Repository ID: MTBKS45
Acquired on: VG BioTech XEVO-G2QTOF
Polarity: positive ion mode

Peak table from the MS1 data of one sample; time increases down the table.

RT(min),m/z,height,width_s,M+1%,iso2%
3.78,127.039,6.1e2,2,-,-
3.79,477.183,2.9e2,1,24,-
3.80,141.961,3.2e2,0,-,-
3.80,182.987,3.3e2,1,-,-
3.81,158.002,3.6e2,3,-,-
3.82,207.067,3.6e2,4,-,-
3.83,171.995,2.7e2,1,-,-
3.83,128.951,3.0e2,1,-,-
3.83,162.094,6.4e2,1,-,-
3.84,315.141,3.4e2,1,-,-
3.84,800.340,2.7e2,1,-,-
3.84,162.096,5.6e2,3,-,-
3.84,109.065,4.2e2,2,-,-
3.84,318.143,3.4e2,1,-,-
3.84,404.225,2.9e2,1,-,-
3.85,225.146,3.3e2,0,-,-
3.85,310.140,6.2e2,1,-,-
3.85,799.344,5.7e2,1,-,-
3.85,432.262,3.5e2,1,-,-
3.85,369.198,4.2e2,1,-,-
3.85,351.178,3.3e2,1,-,-
3.85,800.359,3.0e2,1,-,-
3.85,425.155,5.9e2,2,-,-
3.85,109.067,3.7e2,1,-,-
3.86,141.960,4.6e2,5,-,-
3.86,318.140,2.6e2,1,44,-
3.86,800.348,4.5e2,2,-,-
3.86,207.063,2.7e2,2,-,-
3.86,432.256,2.8e2,1,-,-
3.87,182.984,3.0e2,4,-,-
3.87,235.182,5.1e2,1,-,-
3.87,151.076,5.1e2,2,-,-
3.87,175.118,2.7e2,2,-,-
3.87,159.964,3.0e2,2,-,-
3.87,141.955,2.7e2,1,-,-
3.87,799.358,3.0e2,1,-,-
3.88,182.987,2.8e2,1,-,-
3.89,199.987,2.8e2,1,-,-
3.90,130.967,5.4e2,5,-,-
3.90,137.989,2.8e2,1,-,-
3.91,128.951,3.5e2,4,-,-
3.91,199.985,3.1e2,1,-,-
3.92,141.958,3.9e2,1,-,-
3.92,158.003,3.5e2,3,-,-
3.93,110.522,2.8e2,1,-,-
3.93,141.960,4.3e2,1,-,-
3.93,199.991,2.7e2,2,-,-
3.96,182.985,3.7e2,11,-,-
3.98,182.082,3.3e2,1,-,-
3.98,158.002,2.9e2,1,-,-
3.98,171.992,3.3e2,1,-,-
3.98,128.951,3.8e2,2,-,-
3.99,226.154,3.8e2,1,-,-
3.99,167.105,3.3e2,1,-,-
3.99,199.986,2.9e2,1,-,-
3.99,149.097,4.4e2,3,-,-
4.00,177.046,4.6e2,1,-,-
4.00,107.085,3.4e2,2,-,-
4.00,209.152,2.7e2,1,-,-
4.00,441.120,3.7e2,2,-,-
4.00,147.117,4.5e2,2,-,-
4.00,440.112,6.0e2,2,-,-
4.00,223.133,5.6e2,1,-,-
4.00,179.144,2.7e2,1,-,-
4.01,206.050,5.5e2,2,-,-
4.01,151.075,4.9e2,1,-,-
4.01,123.081,3.3e2,2,-,-
4.01,166.130,3.2e2,2,-,-
4.02,400.124,4.6e2,2,-,-
4.02,437.080,3.2e2,1,-,-
4.02,177.049,4.2e2,2,-,-
4.02,223.132,5.0e2,1,-,-
4.02,440.112,3.5e2,1,-,-
4.02,141.959,3.5e2,6,-,-
4.02,238.075,3.5e2,1,-,-
4.02,441.113,2.7e2,1,-,-
4.02,112.016,3.0e2,2,-,-
4.03,199.988,2.8e2,2,-,-
4.03,223.134,5.2e2,1,-,-
4.04,141.962,2.7e2,1,-,-
4.04,206.049,3.0e2,1,-,-
4.04,112.020,3.0e2,1,-,-
4.05,157.999,2.6e2,1,-,-
4.05,199.989,3.4e2,1,-,-
4.05,207.065,3.8e2,1,-,-
4.06,208.145,3.9e2,1,-,-
4.06,219.102,4.8e2,2,-,-
4.06,112.018,3.7e2,3,-,-
4.07,130.966,5.0e2,3,-,-
4.07,237.071,3.8e2,1,-,-
4.08,154.991,2.8e2,2,-,-
4.08,206.085,3.6e2,1,-,-
4.08,158.004,2.9e2,2,-,-
4.08,207.069,3.1e2,1,-,-
4.09,199.990,2.6e2,1,-,-
4.09,141.962,3.1e2,1,-,-
4.09,279.095,2.6e2,4,-,-
4.09,171.994,2.9e2,4,-,-
4.12,175.145,3.1e2,2,-,-
4.13,128.952,4.1e2,3,-,-
